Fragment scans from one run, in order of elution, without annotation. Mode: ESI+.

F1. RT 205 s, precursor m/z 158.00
intense:
125.003, 106.992, 97.008
moderate:
139.018, 102.092, 78.998

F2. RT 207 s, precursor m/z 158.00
intense:
125.003, 106.992, 97.008
moderate:
78.998
faint:
139.018, 102.092

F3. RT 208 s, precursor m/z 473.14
intense:
473.145, 429.118, 385.092, 193.050, 149.024
moderate:
359.075, 341.065, 121.029
faint:
175.039, 65.039

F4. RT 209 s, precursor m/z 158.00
intense:
125.003, 106.992, 97.008
moderate:
78.998
faint:
139.018

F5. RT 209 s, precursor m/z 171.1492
intense:
171.149, 89.072, 72.045
moderate:
148.018, 97.008, 83.086, 55.055
faint:
144.966, 130.008, 126.956, 120.024, 88.953, 69.071

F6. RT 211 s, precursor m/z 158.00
intense:
125.003, 106.992, 97.008
moderate:
139.018, 78.998

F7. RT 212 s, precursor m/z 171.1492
intense:
171.149, 89.072, 72.045
moderate:
148.019, 97.008, 83.086, 69.071, 55.055
faint:
144.966, 130.008, 126.956, 120.024

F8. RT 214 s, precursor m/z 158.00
intense:
125.003, 106.992, 97.008
moderate:
78.998
faint:
139.018

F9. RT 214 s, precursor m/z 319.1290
intense:
153.079, 152.071, 138.055, 124.076, 93.058
moderate:
319.130, 301.118, 109.053, 92.050

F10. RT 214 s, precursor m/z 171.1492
intense:
171.149, 89.072, 72.045
moderate:
148.019, 97.008, 83.086, 69.071, 55.055
faint:
130.008, 126.956, 120.024

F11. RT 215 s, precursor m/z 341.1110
intense:
341.111, 175.060, 91.058
moderate:
323.099, 188.032, 90.056
faint:
285.007, 176.067, 160.038, 127.871, 73.048

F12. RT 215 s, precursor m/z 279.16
intense:
279.157, 149.024
moderate:
153.089
faint:
219.057, 167.034, 149.057, 121.029, 57.071

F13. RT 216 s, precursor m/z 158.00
intense:
125.003, 106.992, 97.008
moderate:
78.998
faint:
139.018

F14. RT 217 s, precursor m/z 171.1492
intense:
171.149, 89.072, 72.045
moderate:
148.019, 83.086, 55.055
faint:
144.966, 130.008, 126.956, 97.008, 69.071

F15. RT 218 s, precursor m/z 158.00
intense:
125.003, 106.992, 97.008
moderate:
78.998
faint:
139.018

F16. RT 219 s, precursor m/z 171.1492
intense:
171.149, 89.072, 72.045
moderate:
148.018, 97.008, 83.086, 55.055
faint:
144.966, 130.008, 126.955, 69.071

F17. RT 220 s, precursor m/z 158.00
intense:
125.003, 106.992, 97.008
moderate:
78.998
faint:
139.018

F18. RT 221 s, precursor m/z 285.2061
intense:
249.185, 231.174, 189.164, 133.102, 129.055, 119.086, 109.102, 107.086, 105.071, 95.086, 91.055, 81.071, 79.055, 71.086, 67.055
moderate:
267.196, 261.895, 207.175, 123.117, 111.044, 93.071, 69.071

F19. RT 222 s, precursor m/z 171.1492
intense:
171.149, 89.072, 72.045
moderate:
148.018, 97.008, 83.086, 55.055
faint:
147.964, 144.966, 130.008, 126.956, 69.071

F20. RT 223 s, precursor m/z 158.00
intense:
125.003, 106.992, 97.008
moderate:
78.998
faint:
139.018

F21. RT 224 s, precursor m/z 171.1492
intense:
171.149, 89.072, 72.045
moderate:
148.019, 97.008, 83.086, 55.055
faint:
144.966, 130.008, 120.024, 69.071

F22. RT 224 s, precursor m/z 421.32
intense:
421.318, 376.260, 57.071
moderate:
275.176, 209.129

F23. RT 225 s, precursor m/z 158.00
intense:
125.003, 106.992, 97.008
moderate:
139.018, 78.998

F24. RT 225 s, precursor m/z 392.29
intense:
150.027, 149.023
moderate:
168.037, 167.034, 71.086, 57.071
faint:
121.029, 72.090

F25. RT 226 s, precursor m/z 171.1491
intense:
171.149, 89.072, 72.045
moderate:
148.018, 97.008, 83.086, 55.055
faint:
144.966, 130.008, 126.956, 120.024, 69.071

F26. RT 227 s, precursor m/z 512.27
intense:
512.273, 387.263, 183.074

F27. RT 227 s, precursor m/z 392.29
intense:
150.027, 149.024
moderate:
168.037, 167.034, 121.029, 72.090, 71.086, 57.071
faint:
280.163

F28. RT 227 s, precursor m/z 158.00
intense:
125.003, 106.993, 97.008
moderate:
139.018, 78.998

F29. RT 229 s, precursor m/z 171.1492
intense:
171.149, 89.072, 72.045
moderate:
148.019, 97.008, 83.086, 69.071, 55.055
faint:
144.966, 135.117, 126.956

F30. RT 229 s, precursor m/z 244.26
intense:
244.264
moderate:
85.102, 71.086, 62.061, 57.071
faint:
220.843, 187.148, 104.985

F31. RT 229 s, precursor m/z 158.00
intense:
125.003, 106.993, 97.008
moderate:
78.998
faint:
139.018

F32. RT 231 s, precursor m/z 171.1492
intense:
171.149, 89.072, 72.045
moderate:
148.019, 97.008, 83.086, 55.055
faint:
130.008, 126.956, 120.024, 69.071

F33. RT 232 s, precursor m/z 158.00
intense:
125.003, 106.992, 97.008
moderate:
139.018, 78.998

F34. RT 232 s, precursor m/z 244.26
intense:
244.264
moderate:
71.086, 62.061, 57.071
faint:
85.102

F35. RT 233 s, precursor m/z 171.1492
intense:
171.149, 89.072, 72.045
moderate:
148.019, 97.008, 83.086, 55.055
faint:
144.966, 120.024, 69.071

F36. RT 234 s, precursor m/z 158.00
intense:
125.003, 106.992, 97.008
moderate:
78.998
faint:
139.018

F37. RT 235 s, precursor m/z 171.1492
intense:
171.149, 89.072, 72.045
moderate:
148.019, 97.008, 83.086, 55.055
faint:
144.966, 130.008, 126.955, 120.024, 69.071

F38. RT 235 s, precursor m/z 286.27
intense:
268.264, 86.061
moderate:
100.076, 85.102, 71.086, 58.066, 57.071

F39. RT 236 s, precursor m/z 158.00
intense:
125.003, 106.992, 97.008
moderate:
139.018, 78.998

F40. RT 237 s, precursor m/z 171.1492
intense:
171.149, 89.072, 72.045
moderate:
148.019, 97.008, 83.086, 55.055
faint:
144.966, 130.008, 120.024, 88.953, 69.071

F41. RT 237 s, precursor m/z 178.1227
intense:
178.123, 119.050, 91.055
moderate:
88.022, 58.066
faint:
121.065

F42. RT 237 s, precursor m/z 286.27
intense:
268.264, 86.061
moderate:
100.076, 71.086, 67.007, 58.066, 57.071

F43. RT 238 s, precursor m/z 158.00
intense:
125.003, 106.992, 97.008
moderate:
139.018, 78.998

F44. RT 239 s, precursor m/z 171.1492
intense:
171.149, 89.072, 72.045
moderate:
148.019, 97.008, 83.086, 55.055
faint:
144.966, 130.008, 126.955, 94.061, 93.058, 93.053, 92.050, 69.071

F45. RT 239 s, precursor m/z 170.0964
intense:
170.097, 93.058
moderate:
146.962, 128.951, 92.050
faint:
153.070, 146.981, 88.969, 65.039, 55.935

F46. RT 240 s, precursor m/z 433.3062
intense:
433.306, 415.296, 161.092, 90.056
moderate:
98.985
faint:
143.084, 91.055

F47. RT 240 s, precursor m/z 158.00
intense:
125.003, 106.992, 97.008
moderate:
78.998
faint:
139.018

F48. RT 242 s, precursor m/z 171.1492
intense:
171.149, 89.072, 72.045
moderate:
148.019, 97.008, 83.086, 55.055
faint:
144.966, 130.008, 126.956, 120.024, 93.058, 88.953, 69.071

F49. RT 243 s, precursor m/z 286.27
intense:
268.264
moderate:
100.076, 86.061, 57.071
faint:
58.066

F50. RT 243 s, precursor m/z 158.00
intense:
125.003, 106.992, 97.008
moderate:
139.018, 78.998

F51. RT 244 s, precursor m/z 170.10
intense:
170.097, 146.962, 128.951, 93.058
moderate:
92.050
faint:
153.070, 146.981, 128.972, 114.972, 88.969, 70.959, 55.935

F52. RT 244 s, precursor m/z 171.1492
intense:
171.149, 89.072, 72.045
moderate:
148.018, 97.008, 83.086, 55.055
faint:
144.966, 130.008, 126.955, 94.061, 69.071

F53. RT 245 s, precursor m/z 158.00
intense:
125.003, 106.992, 97.008
moderate:
78.998
faint:
139.018

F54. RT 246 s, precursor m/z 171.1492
intense:
171.149, 89.072, 72.045
moderate:
148.019, 83.086, 55.055
faint:
120.024, 97.008, 69.071

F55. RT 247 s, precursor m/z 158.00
intense:
125.003, 106.992, 97.008
moderate:
139.018, 78.998

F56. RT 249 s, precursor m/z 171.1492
intense:
171.149, 89.072, 72.045
moderate:
148.019, 97.008, 83.086, 55.055
faint:
130.008, 126.956, 120.024, 94.061, 93.058

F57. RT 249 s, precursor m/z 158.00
intense:
125.003, 106.992, 97.008
moderate:
78.998
faint:
139.018

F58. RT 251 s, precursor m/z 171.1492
intense:
171.149, 89.072, 72.045
moderate:
148.018, 97.008, 83.086, 55.055
faint:
144.966, 130.008, 126.955, 120.024

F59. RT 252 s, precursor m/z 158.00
intense:
125.003, 106.992, 97.008
moderate:
139.018, 78.998

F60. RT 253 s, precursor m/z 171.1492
intense:
171.149, 89.072, 72.045
moderate:
148.018, 97.008, 83.086, 55.055
faint:
69.071

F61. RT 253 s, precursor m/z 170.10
intense:
170.097, 146.961, 128.951
moderate:
93.058, 92.050, 55.935
faint:
146.980, 114.972, 88.969, 70.958

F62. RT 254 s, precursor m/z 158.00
intense:
125.003, 106.992, 97.008
moderate:
139.018, 78.998

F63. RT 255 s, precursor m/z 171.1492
intense:
171.149, 89.072, 72.045
moderate:
148.018, 83.086, 55.055
faint:
144.966, 130.008, 97.008, 88.953, 69.071

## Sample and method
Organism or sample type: Penicillium viridicatum
MS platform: Q Exactive Plus
Preparation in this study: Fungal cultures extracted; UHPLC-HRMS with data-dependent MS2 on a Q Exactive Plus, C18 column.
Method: UHPLC-HRMS ddMS2 C18 Q Exactive Plus
Dataset: environmental fungi dataset 01
Repository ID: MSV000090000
